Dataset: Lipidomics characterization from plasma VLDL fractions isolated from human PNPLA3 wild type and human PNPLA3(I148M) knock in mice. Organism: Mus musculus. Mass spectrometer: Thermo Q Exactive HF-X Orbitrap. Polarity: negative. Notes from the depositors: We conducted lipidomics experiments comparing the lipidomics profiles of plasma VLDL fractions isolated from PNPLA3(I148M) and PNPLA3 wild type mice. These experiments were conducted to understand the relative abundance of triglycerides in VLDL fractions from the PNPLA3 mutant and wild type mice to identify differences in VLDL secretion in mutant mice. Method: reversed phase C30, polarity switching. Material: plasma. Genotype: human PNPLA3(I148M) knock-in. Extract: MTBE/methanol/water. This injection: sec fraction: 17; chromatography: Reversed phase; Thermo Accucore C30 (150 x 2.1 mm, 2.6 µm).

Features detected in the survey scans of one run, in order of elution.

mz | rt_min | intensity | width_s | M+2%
641.598 | 22.05 | 9.1e4 | 38 | -
669.631 | 22.05 | 7.8e4 | 10 | -
482.958 | 22.06 | 1.8e5 | 43 | -
243.060 | 22.06 | 1.2e5 | 75 | -
428.102 | 22.06 | 1.1e5 | 11 | -
570.891 | 22.06 | 9.8e4 | 21 | -
622.624 | 22.06 | 9.6e4 | 57 | -
258.121 | 22.06 | 8.7e4 | 5 | -
224.954 | 22.08 | 1.5e5 | 10 | -
522.912 | 22.08 | 9.6e4 | 14 | -
342.054 | 22.09 | 8.8e4 | 27 | -
247.795 | 22.09 | 8.5e4 | 45 | -
665.648 | 22.09 | 8.1e4 | 11 | -
570.517 | 22.11 | 1.3e5 | 80 | -
556.872 | 22.11 | 1.1e5 | 43 | -
241.095 | 22.12 | 1.2e5 | 32 | -
212.911 | 22.12 | 1.1e5 | 6 | -
793.630 | 22.12 | 1.0e5 | 25 | -
276.104 | 22.12 | 7.7e4 | 4 | -
426.951 | 22.14 | 1.1e5 | 46 | -
572.888 | 22.14 | 1.1e5 | 34 | -
375.165 | 22.14 | 9.4e4 | 5 | -
229.108 | 22.14 | 8.0e4 | 17 | -
372.127 | 22.14 | 7.5e4 | 5 | -
427.157 | 22.14 | 6.9e4 | 10 | -
269.140 | 22.15 | 1.2e5 | 42 | -
535.935 | 22.15 | 1.0e5 | 9 | -
367.907 | 22.15 | 9.4e4 | 14 | -
241.145 | 22.15 | 8.2e4 | 8 | -
231.048 | 22.15 | 8.1e4 | 24 | -
482.467 | 22.17 | 1.4e5 | 10 | -
315.104 | 22.17 | 8.8e4 | 12 | -
248.937 | 22.18 | 1.3e5 | 6 | -
588.836 | 22.18 | 9.7e4 | 19 | -
249.213 | 22.18 | 9.6e4 | 12 | -
460.892 | 22.18 | 8.0e4 | 11 | -
574.885 | 22.18 | 7.2e4 | 10 | -
414.125 | 22.20 | 1.4e5 | 54 | -
231.110 | 22.20 | 1.4e5 | 12 | -
626.581 | 22.20 | 1.2e5 | 17 | -
719.587 | 22.20 | 1.0e5 | 6 | -
384.084 | 22.20 | 1.0e5 | 35 | -
371.902 | 22.20 | 1.0e5 | 14 | -
315.142 | 22.20 | 9.5e4 | 7 | -
467.948 | 22.20 | 8.5e4 | 16 | -
440.420 | 22.20 | 8.2e4 | 18 | -
470.913 | 22.20 | 7.7e4 | 14 | -
329.158 | 22.21 | 9.5e4 | 15 | -
227.115 | 22.21 | 9.1e4 | 10 | -
203.021 | 22.21 | 8.7e4 | 9 | -
257.126 | 22.21 | 8.6e4 | 18 | -
608.608 | 22.21 | 8.5e4 | 25 | -
208.049 | 22.21 | 6.0e4 | 9 | -
548.884 | 22.21 | 5.7e4 | 9 | -
919.906 | 22.23 | 1.3e5 | 15 | -
439.890 | 22.24 | 8.8e4 | 8 | -
317.966 | 22.24 | 7.8e4 | 11 | -
727.600 | 22.24 | 7.0e4 | 7 | -
365.135 | 22.25 | 1.0e5 | 28 | -
680.666 | 22.25 | 1.0e5 | 14 | -
510.498 | 22.25 | 9.7e4 | 25 | -
331.113 | 22.25 | 9.1e4 | 15 | -
227.028 | 22.25 | 8.2e4 | 15 | -
510.882 | 22.25 | 7.6e4 | 40 | -
524.514 | 22.25 | 6.6e4 | 9 | -
286.116 | 22.25 | 6.4e4 | 6 | -
300.082 | 22.27 | 1.2e5 | 34 | -
248.828 | 22.27 | 1.1e5 | 71 | -
262.075 | 22.27 | 1.1e5 | 6 | -
763.757 | 22.27 | 9.0e4 | 19 | -
276.104 | 22.27 | 8.0e4 | 10 | -
681.641 | 22.29 | 1.4e5 | 46 | -
709.675 | 22.29 | 9.4e4 | 5 | -
542.855 | 22.29 | 8.0e4 | 11 | -
650.655 | 22.30 | 1.4e5 | 29 | -
606.849 | 22.30 | 1.1e5 | 38 | -
553.503 | 22.30 | 9.2e4 | 5 | -
544.968 | 22.30 | 7.8e4 | 9 | -
237.088 | 22.32 | 1.0e5 | 21 | -
344.091 | 22.32 | 9.3e4 | 9 | -
838.949 | 22.32 | 7.9e4 | 8 | -
224.951 | 22.33 | 2.0e5 | 25 | -
654.612 | 22.33 | 1.3e5 | 35 | -
358.086 | 22.33 | 1.1e5 | 47 | -
854.962 | 22.33 | 8.9e4 | 10 | -
753.724 | 22.33 | 7.7e4 | 5 | -
497.440 | 22.33 | 7.6e4 | 6 | -
407.146 | 22.33 | 6.7e4 | 7 | -
625.577 | 22.35 | 2.0e5 | 59 | -
710.650 | 22.35 | 1.4e5 | 13 | -
525.471 | 22.35 | 1.3e5 | 85 | -
253.089 | 22.35 | 9.6e4 | 9 | -
664.671 | 22.35 | 8.2e4 | 19 | -
385.135 | 22.35 | 8.2e4 | 7 | -
435.894 | 22.35 | 6.9e4 | 7 | -
249.150 | 22.36 | 1.3e5 | 51 | -
584.841 | 22.36 | 1.0e5 | 14 | -
229.937 | 22.36 | 9.8e4 | 9 | -
285.968 | 22.36 | 8.6e4 | 5 | -
204.970 | 22.38 | 9.5e4 | 42 | -
624.603 | 22.38 | 8.1e4 | 6 | -
250.981 | 22.39 | 1.4e5 | 43 | -
641.599 | 22.39 | 1.3e5 | 28 | -
244.107 | 22.39 | 1.1e5 | 34 | -
708.698 | 22.39 | 8.7e4 | 19 | -
239.129 | 22.39 | 7.3e4 | 18 | -
378.919 | 22.40 | 1.2e5 | 29 | -
508.894 | 22.40 | 1.2e5 | 21 | -
247.094 | 22.40 | 1.0e5 | 23 | -
735.725 | 22.42 | 1.0e5 | 26 | -
761.777 | 22.42 | 7.6e4 | 7 | -
472.407 | 22.44 | 7.5e4 | 7 | -
301.524 | 22.44 | 6.8e4 | 5 | -
570.890 | 22.44 | 6.3e4 | 6 | -
682.644 | 22.45 | 9.1e4 | 5 | -
678.686 | 22.45 | 7.0e4 | 6 | -
572.822 | 22.47 | 8.6e4 | 19 | -
692.703 | 22.47 | 7.5e4 | 7 | -
864.847 | 22.48 | 1.3e5 | 37 | -
733.745 | 22.48 | 9.9e4 | 11 | -
594.592 | 22.48 | 9.2e4 | 19 | -
652.634 | 22.48 | 8.6e4 | 15 | -
300.976 | 22.49 | 1.5e5 | 47 | -
737.582 | 22.51 | 1.0e5 | 33 | -
248.830 | 22.51 | 9.9e4 | 23 | -
236.106 | 22.54 | 1.7e5 | 51 | -
215.128 | 22.54 | 1.0e5 | 14 | -
250.160 | 22.54 | 9.5e4 | 35 | -
266.911 | 22.54 | 6.4e4 | 7 | -
669.629 | 22.55 | 1.3e5 | 13 | -
581.533 | 22.55 | 9.6e4 | 6 | -
341.108 | 22.55 | 6.8e4 | 8 | -
653.609 | 22.57 | 2.1e5 | 110 | -
919.907 | 22.57 | 1.2e5 | 13 | -
466.945 | 22.57 | 1.2e5 | 53 | -
230.042 | 22.57 | 9.4e4 | 6 | -
584.841 | 22.57 | 8.3e4 | 7 | -
470.973 | 22.57 | 6.7e4 | 5 | -
694.957 | 22.57 | 6.5e4 | 8 | -
891.876 | 22.60 | 2.0e5 | 15 | -
793.630 | 22.60 | 1.4e5 | 10 | -
497.440 | 22.60 | 1.0e5 | 8 | -
709.675 | 22.60 | 9.7e4 | 8 | -
460.892 | 22.60 | 8.5e4 | 5 | -
538.529 | 22.60 | 5.9e4 | 11 | -
249.219 | 22.61 | 1.0e5 | 7 | -
201.113 | 22.61 | 9.7e4 | 7 | -
664.671 | 22.61 | 9.5e4 | 10 | -
402.985 | 22.61 | 7.5e4 | 5 | -
836.816 | 22.63 | 1.6e5 | 88 | -
472.912 | 22.63 | 7.3e4 | 6 | -
262.075 | 22.64 | 1.3e5 | 20 | -
236.930 | 22.64 | 1.2e5 | 47 | -
808.784 | 22.66 | 1.8e5 | 30 | -
737.703 | 22.67 | 1.3e5 | 52 | -
508.894 | 22.67 | 8.7e4 | 11 | -
427.106 | 22.67 | 6.3e4 | 4 | -
553.503 | 22.69 | 1.1e5 | 11 | -
713.622 | 22.70 | 1.9e5 | 67 | -
362.876 | 22.70 | 8.1e4 | 5 | -
697.662 | 22.70 | 7.7e4 | 7 | -
315.143 | 22.70 | 7.0e4 | 7 | -
854.963 | 22.71 | 1.5e5 | 22 | -
598.550 | 22.71 | 1.2e5 | 12 | -
208.073 | 22.71 | 9.0e4 | 14 | -
249.117 | 22.71 | 8.9e4 | 36 | -
594.964 | 22.71 | 8.2e4 | 8 | -
762.603 | 22.73 | 1.9e5 | 33 | -
294.180 | 22.73 | 1.5e5 | 29 | -
665.648 | 22.73 | 1.1e5 | 15 | -
342.054 | 22.73 | 1.1e5 | 12 | -
329.158 | 22.73 | 9.5e4 | 7 | -
427.157 | 22.73 | 8.1e4 | 11 | -
201.113 | 22.73 | 7.6e4 | 25 | -
469.427 | 22.73 | 6.9e4 | 9 | -
607.605 | 22.74 | 2.1e5 | 20 | -
308.917 | 22.74 | 1.7e5 | 7 | -
367.907 | 22.74 | 1.5e5 | 17 | -
315.082 | 22.74 | 1.5e5 | 10 | -
719.730 | 22.74 | 1.3e5 | 22 | -
578.870 | 22.74 | 1.3e5 | 10 | -
557.918 | 22.74 | 1.2e5 | 7 | -
249.033 | 22.74 | 1.1e5 | 6 | -
244.107 | 22.74 | 1.1e5 | 105 | -
255.110 | 22.74 | 1.1e5 | 18 | -
435.895 | 22.74 | 1.0e5 | 7 | -
594.592 | 22.74 | 1.0e5 | 8 | -
727.601 | 22.74 | 9.9e4 | 32 | -
412.389 | 22.74 | 9.8e4 | 6 | -
249.116 | 22.74 | 9.7e4 | 8 | -
403.159 | 22.74 | 8.3e4 | 17 | -
212.988 | 22.76 | 2.1e5 | 10 | -
743.597 | 22.76 | 2.0e5 | 11 | -
224.953 | 22.76 | 2.0e5 | 17 | -
371.902 | 22.76 | 2.0e5 | 12 | -
623.600 | 22.76 | 1.9e5 | 12 | -
414.125 | 22.76 | 1.9e5 | 8 | -
400.910 | 22.76 | 1.8e5 | 5 | -
278.111 | 22.76 | 1.8e5 | 50 | -
292.090 | 22.76 | 1.7e5 | 15 | -
